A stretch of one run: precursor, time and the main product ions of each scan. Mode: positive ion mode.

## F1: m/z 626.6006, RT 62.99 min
609.6279 100
591.6058 98
608.5717 27
340.3532 12
359.8036 12
194.1483 12
496.4677 10
371.3797 10
566.2134 10
524.5027 10

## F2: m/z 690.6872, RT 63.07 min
690.6962 100
184.0435 15
565.4000 13
265.3274 10
579.4053 7
672.6708 6
266.2127 6
407.3936 4
351.3821 4
673.6029 3

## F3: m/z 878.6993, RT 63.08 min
183.9621 100
819.5594 88
737.8115 26
695.6315 17
849.1776 13
860.7166 8
184.9816 6
564.6608 6
755.7690 5
693.5829 4

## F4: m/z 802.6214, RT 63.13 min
661.6755 100
184.0336 64
185.0196 13
186.0973 4

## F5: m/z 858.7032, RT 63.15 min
858.7123 100
184.1213 39
815.7980 11
542.8419 9
310.0540 8
717.5510 8
840.6820 8
529.3761 7
849.4452 7
607.2015 5

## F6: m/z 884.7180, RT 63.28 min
184.1381 100
866.3458 92
504.3600 66
559.6078 64
825.6699 54
616.5516 54
546.2761 46
620.4837 39
854.1429 36
840.7605 35

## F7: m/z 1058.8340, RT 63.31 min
1020.7247 100
1022.7808 92
1040.9124 47
432.3525 28
693.2892 26
1032.6940 25
1026.7750 24
426.0702 23
801.3551 20
723.5770 20

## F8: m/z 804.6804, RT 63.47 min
183.9852 100
663.6782 86
184.9949 31
662.6904 12
186.0462 9
680.7625 9
619.7273 8
661.6902 8

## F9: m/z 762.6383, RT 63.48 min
184.1054 100
639.6829 25
617.6062 9
186.1402 8
482.3567 6
664.6340 5
718.4683 5
732.4835 4
744.3429 4

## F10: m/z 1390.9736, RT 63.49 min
1308.8954 100
1094.7994 95
1373.3666 95
796.4453 88
992.8977 78
803.7018 71
954.3871 70
523.6874 70
1333.4191 64
1019.9766 58

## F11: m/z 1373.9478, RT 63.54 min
1355.9536 100
859.4094 40
1365.3861 39
1314.9846 39
853.6573 29
1287.8667 28
1322.6490 26
1221.1307 24
1252.1010 22
1343.6293 18

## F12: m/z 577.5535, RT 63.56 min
239.1929 100
454.3411 100
560.4700 64
503.5754 58
424.2939 51
266.2907 42
145.0881 38
151.1223 37
534.3187 35
557.3005 35

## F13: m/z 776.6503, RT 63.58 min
184.0937 100
185.1259 11
652.7526 4

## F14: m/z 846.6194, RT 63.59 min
787.8190 100
816.9614 96
803.9713 72
685.1340 66
748.7867 66
506.4201 61
810.9601 52
723.6660 48
573.6098 48
184.0344 44

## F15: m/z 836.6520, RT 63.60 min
777.6521 100
474.4217 32
653.5552 13
818.6257 12
778.7311 6
476.3811 5
656.6471 4
674.6494 4
695.6224 4

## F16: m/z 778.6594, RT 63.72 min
184.0731 100
185.0768 23
186.0774 10
124.9998 6
146.9817 5
654.6149 4

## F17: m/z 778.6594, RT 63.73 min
654.6157 100
778.6509 22
184.0649 13
185.0024 5

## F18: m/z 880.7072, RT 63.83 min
183.9755 100
821.6232 49
185.0432 31
739.7780 16
697.6583 13
862.7000 13
186.0168 7
820.7533 7
593.5842 5
838.3743 4

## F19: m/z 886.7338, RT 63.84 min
868.6875 100
562.9614 24
845.1189 21
684.6198 19
828.4277 18
614.2313 18
605.6137 15
606.2570 15
355.4096 14
875.4342 14

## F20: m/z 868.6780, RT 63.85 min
184.0178 100
809.6698 29
528.2852 25
851.2758 23
493.4021 15
836.9146 13
745.5833 13
208.1108 11
620.6187 11
531.0404 10

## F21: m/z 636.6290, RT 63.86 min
618.5400 100
578.4571 80
581.1707 69
619.6796 41
516.6523 24
549.3414 19
604.3477 18
630.0455 17
295.2329 17
384.2756 16

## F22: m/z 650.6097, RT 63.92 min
632.6411 100
284.3254 22
614.7325 9
633.2701 8
302.2374 6

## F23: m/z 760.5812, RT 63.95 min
183.9925 100

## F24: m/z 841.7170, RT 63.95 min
184.0546 100
812.7108 18
783.7701 13
619.7665 11
833.9585 11
718.7645 11
619.0758 9
833.0416 7
632.7233 7
560.5827 7

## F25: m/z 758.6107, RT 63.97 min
184.0800 100
740.9321 23
634.7544 21
699.6472 13
743.6992 13
743.0239 12
221.1667 8
540.4713 7
471.3889 5
730.6935 5

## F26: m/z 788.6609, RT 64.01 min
184.0597 100
770.8500 19
652.8397 8
504.2371 7
665.9521 6
647.4201 3
786.2574 3

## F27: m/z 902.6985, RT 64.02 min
843.6523 100
184.0671 79
842.6299 22
592.5464 13
884.9302 12
520.4573 12
492.5689 8
761.6726 8
719.6576 5
620.3428 5

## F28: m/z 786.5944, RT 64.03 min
658.7651 100
768.1432 97
726.6506 88
184.2245 78
513.2653 66
503.2925 65
534.5261 39
264.3221 38
492.4108 27
573.5865 18

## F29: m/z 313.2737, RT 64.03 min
257.3069 100
109.1394 29
95.1156 26
123.1648 18
137.1083 8
139.1822 7
111.1477 7
267.1159 5
89.0818 4
283.2372 4

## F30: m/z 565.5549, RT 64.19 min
309.2812 100
297.3092 57
183.1623 34
253.2887 30
169.1651 19
141.0884 13
239.2293 13
547.6484 12
366.2733 11
229.1495 10

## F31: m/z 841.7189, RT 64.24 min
782.7761 100
717.7357 66
184.0512 51
823.9421 32
781.5602 23
813.0193 22
528.3290 20
832.3407 20
531.9868 19
716.5300 18

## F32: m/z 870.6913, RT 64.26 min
183.9881 100
492.3174 6
185.0098 5
616.6627 5
615.3843 5
788.6118 4
464.3001 4
853.8308 3
789.5055 3
496.4198 3

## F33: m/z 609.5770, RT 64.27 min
591.6418 100
313.2500 33
367.3710 17
268.3227 14
267.2639 9
355.0826 7
239.2485 5
269.3208 5
250.3147 4

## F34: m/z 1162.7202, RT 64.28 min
1144.8444 100
1146.2332 45
908.8547 43
449.9999 40
974.4125 36
1103.9330 32
713.6295 31
612.4436 31
544.3220 29
427.3114 28

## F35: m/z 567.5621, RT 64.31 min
310.3211 100
291.3428 63
298.2104 33
549.7587 30
255.2120 30
558.1965 25
297.3009 21
169.0921 20
179.0267 18
299.2711 16

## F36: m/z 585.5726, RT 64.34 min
567.7155 100
577.3746 59
289.3130 36
531.7160 33
189.0481 31
303.9602 24
331.3930 24
568.6810 15
319.9717 8

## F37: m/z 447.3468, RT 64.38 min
289.0906 100
141.0347 66
307.1970 27
429.2364 6
431.0980 5
420.5108 5
430.3190 5
349.2863 5
432.2244 4
148.9646 4

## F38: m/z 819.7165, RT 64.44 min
184.0196 100
801.7859 26
185.0884 23
721.5471 15
709.4835 11
186.0224 10
634.6813 9
678.6715 6
759.5468 4
633.7334 4

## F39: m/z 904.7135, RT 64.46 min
184.0383 100
845.8950 31
886.5830 26
710.4673 16
592.5610 15
721.6906 9
709.5093 9
845.2025 9
844.3552 7
522.4420 6

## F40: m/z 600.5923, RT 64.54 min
263.3082 100
150.1447 99
582.5709 57
302.3589 49
391.2244 40
264.2558 37
245.2488 37
146.9615 34
189.2052 31
201.2570 31

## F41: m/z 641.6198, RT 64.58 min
623.7133 100
292.2112 55
605.7806 23
265.3256 22
284.2488 20
264.2868 18
603.9297 18
197.1004 16
371.4594 13
584.5691 13

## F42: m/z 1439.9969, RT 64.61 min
865.4872 100
891.5892 36
847.4839 30
837.4673 19
839.2277 19
893.5592 15
575.5370 14
593.3402 8
565.3472 5
875.5450 5

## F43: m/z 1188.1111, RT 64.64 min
1169.8599 100
1160.9221 77
1015.8633 68
909.4626 67
1153.4158 58
613.3805 48
585.4458 47
1125.0699 43
1170.7681 42
1086.9846 35

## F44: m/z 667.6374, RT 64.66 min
667.6454 100
311.2939 80
312.2979 76
327.1729 19
304.6913 7
260.8777 7
109.8805 6
345.7572 6
186.1464 6
471.3906 6

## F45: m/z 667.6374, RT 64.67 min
311.2460 100
312.2745 65
649.4758 22
363.3995 6
650.5789 6
283.2661 6
327.2110 5
609.5399 4
369.2612 4
356.3803 4

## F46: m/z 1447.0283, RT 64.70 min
872.5248 100
871.4727 64
853.4352 35
897.7513 31
1429.3507 28
854.4794 28
899.5532 26
898.5305 24
1119.9919 23
1420.1765 22

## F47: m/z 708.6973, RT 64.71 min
565.6470 100
566.6808 56
423.4164 40
691.6022 38
439.3631 38
567.6045 34
649.5164 32
690.7158 31
183.9881 24
663.5459 22

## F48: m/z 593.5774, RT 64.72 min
309.3742 100
336.4104 97
282.2121 79
318.2613 56
283.2755 54
337.4056 52
264.2346 45
155.1880 41
254.3134 36
251.2654 36

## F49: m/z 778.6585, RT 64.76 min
184.0072 100
185.0138 27
654.7068 23
186.1157 11
392.3516 5
387.3095 4
760.7185 3

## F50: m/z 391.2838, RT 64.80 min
294.3065 100
293.3003 12
373.4609 12
334.1457 8
261.3006 6
304.0244 5
347.2784 5
197.1253 5
341.2579 4
279.1524 3

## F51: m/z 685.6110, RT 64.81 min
685.6206 100
611.5670 19
629.6197 15
347.2891 14
403.3566 14
667.6581 13
265.2328 9
329.2646 6
593.6438 6
321.3246 5

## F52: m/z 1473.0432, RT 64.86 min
871.6161 100
898.5964 79
853.5135 71
872.7159 63
879.6184 54
897.5018 38
854.5883 36
873.5492 27
874.4955 22
575.6594 22

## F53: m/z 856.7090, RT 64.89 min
183.9699 100
715.7571 21
185.0433 19
838.7848 9
797.7706 5
186.1047 4
826.8450 4
574.5608 4

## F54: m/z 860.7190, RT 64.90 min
817.5769 100
842.8309 83
476.4989 76
801.8192 41
183.9869 34
675.7549 29
587.7774 27
474.4677 24
492.5225 24
818.4344 23

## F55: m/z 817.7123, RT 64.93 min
183.9827 100
799.8206 20
184.9596 9

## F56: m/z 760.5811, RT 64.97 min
184.0454 100
743.0442 12
742.1837 9
752.4016 8
312.1333 7
724.9059 7
184.8740 6
368.4380 4
663.7662 4
750.2423 3

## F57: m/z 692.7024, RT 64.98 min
184.0550 100
674.7579 16
675.7009 8
404.3531 6
460.4893 4
459.6819 3
577.5854 3

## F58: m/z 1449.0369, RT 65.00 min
875.6442 100
848.5219 86
849.5278 83
850.5510 53
876.5504 48
855.4810 39
573.5151 37
575.4377 34
873.6354 30
721.3576 18

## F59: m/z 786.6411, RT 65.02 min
184.0594 100
392.3328 32
645.7844 15
364.3627 12
448.5159 11
768.7604 11
523.4070 8
537.5295 7
568.3431 6
697.8392 6

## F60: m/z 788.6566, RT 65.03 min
184.1538 100
647.6550 27
690.5824 27
742.8711 20
708.9739 18
605.5612 17
771.3615 15
548.7534 14
419.2345 12
503.4602 9

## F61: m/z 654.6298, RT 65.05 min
654.6359 100
636.7275 19
637.7233 6
619.6653 6
556.5663 3
311.3862 3
483.4973 2
642.1511 2
329.2445 2
397.2853 2

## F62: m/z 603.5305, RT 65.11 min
265.1575 100
321.2987 44
529.5918 30
320.2494 22
247.1538 17
266.1795 17
319.2142 13
267.2156 11
264.1519 11
547.5616 11

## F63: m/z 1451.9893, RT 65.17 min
274.9690 100
602.5220 21
576.5049 21
575.5013 15
601.5185 13
603.5273 12
577.5093 11
256.9593 11
275.9724 9
95.0858 5

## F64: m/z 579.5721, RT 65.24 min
453.3695 100
265.2473 90
326.9904 66
549.3849 62
561.4871 58
416.3320 57
441.3824 50
267.3017 48
479.3847 45
137.0346 43

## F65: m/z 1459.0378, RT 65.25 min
1416.9646 100
1429.8320 98
872.7246 92
900.9917 91
1138.4036 84
1097.9833 79
866.4918 79
1441.6819 67
1441.0023 67
1392.2544 62

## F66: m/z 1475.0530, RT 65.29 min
875.5913 100
876.6322 55
873.5135 52
874.6140 43
601.7032 33
599.5517 32
600.6900 28
849.5798 21
602.5389 14
899.6866 11

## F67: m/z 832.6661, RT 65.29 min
184.0730 100
185.0766 14
186.0773 11
691.6499 7

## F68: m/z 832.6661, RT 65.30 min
691.7445 100
184.0342 24
578.6547 18
576.5557 18
814.9153 9
690.8539 9
689.7577 9
549.6477 8
550.6484 6
575.6343 6

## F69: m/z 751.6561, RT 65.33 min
184.0730 100
653.4940 39
185.0767 33
186.0774 27
327.1747 7
91.0544 3

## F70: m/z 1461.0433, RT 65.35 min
859.6445 100
1443.4985 78
602.6166 75
872.5779 74
882.6000 70
601.6134 67
588.7708 55
867.4368 44
857.5934 43
886.4583 43

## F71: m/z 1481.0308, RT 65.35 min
877.5314 100
878.5474 87
879.5320 80
880.6060 57
891.5652 37
876.5165 33
603.5555 28
602.5266 28
892.5161 27
604.7794 19

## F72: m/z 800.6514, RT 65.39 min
184.0502 100
782.9280 12
741.5934 6
382.4391 4
744.5831 3

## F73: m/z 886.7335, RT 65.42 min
863.5786 100
868.7830 87
833.2842 59
602.5809 54
843.8630 50
850.3589 48
788.8265 47
618.6080 42
867.9530 35
184.1013 34

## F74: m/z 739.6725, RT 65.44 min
739.6731 100
453.5201 43
593.7080 16
539.6705 15
615.7090 14
721.1749 12
721.9332 11
641.6387 9
538.6289 9
577.5891 8

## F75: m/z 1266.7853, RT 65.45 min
1211.7476 100
815.1877 100
1258.0482 94
1207.5125 87
1236.1213 80
1250.0656 79
1249.1266 71
616.7504 63
730.4122 58
1247.4255 55

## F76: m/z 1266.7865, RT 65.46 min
1210.8359 100
1248.1959 68
1231.8969 36
1189.2834 30
539.4190 30
1215.6232 29
1070.3512 28
1198.8894 27
1220.5099 27
987.2544 26

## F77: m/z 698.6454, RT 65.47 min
680.7943 100
680.0914 52
441.4062 35
413.4370 29
300.3618 18
600.6310 16
603.5416 10
440.4211 10
654.3101 9
577.6854 8

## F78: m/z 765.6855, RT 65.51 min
667.4702 100
146.9814 47
184.0731 25
327.1745 25
619.6038 17
641.5869 10
185.0763 10
345.1863 8
186.0771 7
140.8432 4

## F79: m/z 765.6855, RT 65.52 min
667.5123 100
619.6762 90
642.7329 52
641.6793 41
620.7491 39
668.3564 25
582.3573 23
747.2106 13
735.6605 10
499.1515 7

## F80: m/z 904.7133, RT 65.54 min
184.0457 100
845.1072 86
846.9373 59
842.1400 32
618.4570 29
862.5828 28
621.2471 27
876.1715 26
886.6257 25
845.7444 21

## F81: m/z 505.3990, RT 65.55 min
447.3377 100
267.1136 90
155.1363 78
123.1247 75
416.9444 63
485.0413 61
429.3550 52
488.2902 49
253.1993 42
436.0580 21

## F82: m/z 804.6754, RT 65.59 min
183.9827 100
184.9733 29
186.0608 15
786.6479 4

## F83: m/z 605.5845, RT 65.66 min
605.5828 100
265.2133 20
266.1745 9
267.2598 4
321.3140 4
531.6021 3
247.3030 3
165.0814 3
248.2132 2
587.5708 2

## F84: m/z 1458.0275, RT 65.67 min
608.3194 100
869.6222 84
898.3436 69
960.7948 66
881.6084 65
605.5485 55
603.6428 51
852.6765 48
1046.5988 47
588.5273 45

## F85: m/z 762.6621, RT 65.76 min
762.6554 100
184.0516 27
639.7006 9
506.3806 7
678.4980 7
166.0679 6
185.0573 6
463.4435 6
743.4481 5
524.4677 5

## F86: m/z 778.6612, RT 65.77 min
183.9573 100
184.9538 30
654.6431 14
185.9893 9
392.3347 7
760.6193 3

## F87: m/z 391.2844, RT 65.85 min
294.2487 100
373.3130 55
332.2193 24
345.1099 23
309.2354 22
267.0338 18
107.0571 17
246.8655 15
374.4179 15
285.3150 12

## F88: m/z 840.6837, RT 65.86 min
184.0463 100
781.6277 81
822.9572 37
823.7046 22
838.9404 16
708.3330 15
695.8763 15
646.8516 15
398.3477 14
770.9203 14

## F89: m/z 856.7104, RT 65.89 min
184.0444 100
715.7743 65
185.0491 20
766.9761 6
838.8605 6
673.7195 5
660.7012 4
186.0009 4
672.9302 3

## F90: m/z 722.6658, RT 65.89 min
184.0730 100
185.0766 30
186.0776 11
423.3825 6
339.2886 6

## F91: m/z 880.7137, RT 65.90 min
183.9834 100
739.8008 29
821.7391 16
592.5596 7
185.0954 7
862.9144 5
820.5762 4
186.0876 3

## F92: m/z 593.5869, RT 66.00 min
593.5939 100
337.3694 42
281.3223 35
297.2896 27
319.3637 20
183.1214 16
211.2470 15
353.3242 13
197.2058 12
169.1317 12

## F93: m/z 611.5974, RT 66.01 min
593.7936 100
383.2559 68
588.2274 65
355.1523 51
421.3305 44
552.8055 42
371.4304 39
536.4679 36
579.2934 35
387.3159 33

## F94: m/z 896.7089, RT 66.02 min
896.7002 100
184.0616 66
853.7296 43
879.3596 31
837.6686 30
777.8066 29
385.3475 27
613.7043 26
617.3813 23
571.3098 19

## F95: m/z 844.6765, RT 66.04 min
184.0168 100
825.9800 26
827.1375 17
185.0684 17
588.4483 15
492.2351 10
732.6940 9
827.8293 8
633.6529 8
703.7205 6

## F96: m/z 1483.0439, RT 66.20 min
879.6265 100
878.6246 92
880.4993 57
877.6246 54
876.4343 29
604.5964 22
881.5679 21
603.6564 11
884.6614 9
892.8206 9

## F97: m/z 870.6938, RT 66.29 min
183.9956 100
842.0265 4
729.6371 4

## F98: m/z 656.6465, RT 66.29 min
528.6545 100
253.2820 99
363.3406 98
516.1301 95
238.0551 93
311.8264 93
493.0834 91
134.8322 90
452.9511 85
187.1365 85

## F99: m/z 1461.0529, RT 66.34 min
874.5670 100
1407.0326 99
859.5349 97
1164.0986 87
857.4744 84
850.7789 74
1319.3514 70
1430.7076 68
858.7063 68
1428.3282 57

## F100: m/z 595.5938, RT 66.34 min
338.4048 100
337.3320 76
141.1638 57
320.3339 51
197.1668 49
281.3170 35
282.3017 34
355.3253 34
298.3629 32
212.2161 30

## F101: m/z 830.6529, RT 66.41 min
689.7140 100
184.0208 76
185.0815 11
186.1388 7
812.8209 5

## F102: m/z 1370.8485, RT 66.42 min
1354.4199 100
1242.0503 46
1311.1094 35
1268.1472 34
1335.0205 33
949.6207 29
970.3094 29
1316.4115 29
985.6022 23
1328.3130 22

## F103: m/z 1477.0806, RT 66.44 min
274.9690 100
601.5217 36
602.5236 21
1298.5677 16
1263.1692 8
599.5140 7
603.5347 7
1402.7015 6
1268.9146 6
669.0046 6

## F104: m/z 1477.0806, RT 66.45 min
875.5325 100
876.4760 71
601.5248 34
602.5804 30
873.6332 18
874.5088 18
877.4674 16
603.6327 9
878.5670 8
857.3733 7

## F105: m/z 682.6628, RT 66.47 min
665.5964 100
664.5711 72
647.6890 54
383.3647 16
311.3525 12
624.5423 10
647.0464 9
430.2915 7
626.2948 7
312.2690 7

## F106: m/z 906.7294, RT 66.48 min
847.7759 100
888.6405 83
184.0405 70
723.6246 62
536.2462 31
655.1854 31
592.5089 30
824.8752 27
863.7472 27
486.3944 27

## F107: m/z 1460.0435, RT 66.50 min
1460.0435 100
1442.2587 72
604.5487 57
804.6802 55
1029.6304 48
605.5762 45
1441.3198 44
772.7618 41
1415.0981 40
770.5869 39

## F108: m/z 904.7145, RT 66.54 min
183.9989 100
904.7146 67
845.7952 51
844.5892 25
781.7678 10
721.6232 8
861.6547 7
887.2212 7
886.3717 5
887.9193 4

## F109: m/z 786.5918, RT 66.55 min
184.0598 100
768.8700 34
534.4586 23
740.7476 15
768.2258 15
663.1757 14
717.2622 13
782.6534 13
463.5332 11
420.4918 10

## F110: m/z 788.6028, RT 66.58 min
183.9506 100
770.7234 30
505.1747 12
546.7080 10
518.6316 10
603.8735 10
596.3895 9
762.8313 8
316.3752 8
457.2585 7

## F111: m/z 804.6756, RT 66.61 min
183.9931 100
185.0620 27
186.0642 19
549.5458 4

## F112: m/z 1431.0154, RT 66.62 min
853.5885 100
1413.8945 94
854.6310 74
579.6893 68
1278.0234 42
957.6426 40
851.6455 36
575.4559 32
855.6361 30
1299.8147 30

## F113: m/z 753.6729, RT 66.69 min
393.2398 100
392.2516 92
655.5081 81
364.2859 46
735.6902 39
361.2656 30
695.5825 27
390.3386 26
736.5405 25
362.3676 23

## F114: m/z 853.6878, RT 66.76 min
184.0712 100
794.7032 86
835.8268 72
571.5748 52
810.6776 38
597.5945 26
611.6893 19
836.7239 18
545.2761 18
812.2954 15

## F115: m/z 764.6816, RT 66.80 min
764.6899 100
619.7805 51
640.6727 37
747.3248 24
641.6901 23
493.4935 22
618.5345 18
575.6622 17
465.4060 13
721.5509 12

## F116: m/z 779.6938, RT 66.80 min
184.0730 100
146.9816 36
186.0776 27
185.0767 19
120.9659 8
124.9999 8
164.0081 5
656.6291 5
597.4807 4
121.1003 4

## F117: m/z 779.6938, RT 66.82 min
656.7448 100
721.6245 66
682.5831 58
737.6708 51
762.8573 42
392.2440 35
634.7275 20
660.5861 17
184.0557 15
745.7476 14

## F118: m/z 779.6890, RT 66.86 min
184.0730 100
185.0763 24
186.0768 16
281.1447 8
288.8462 8
496.2660 8
198.2060 7
512.9058 7
757.7914 7
156.1280 7

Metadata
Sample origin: Homo sapiens
Instrument: LTQ Orbitrap Velos
Study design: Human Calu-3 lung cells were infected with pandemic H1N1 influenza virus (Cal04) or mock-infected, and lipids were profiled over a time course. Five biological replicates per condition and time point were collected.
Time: 36 h
Method: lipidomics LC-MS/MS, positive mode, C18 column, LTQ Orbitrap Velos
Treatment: mock infection
Strain: Calu-3
Extract: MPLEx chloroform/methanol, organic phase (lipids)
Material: cultured lung cells, lipid extract
Study: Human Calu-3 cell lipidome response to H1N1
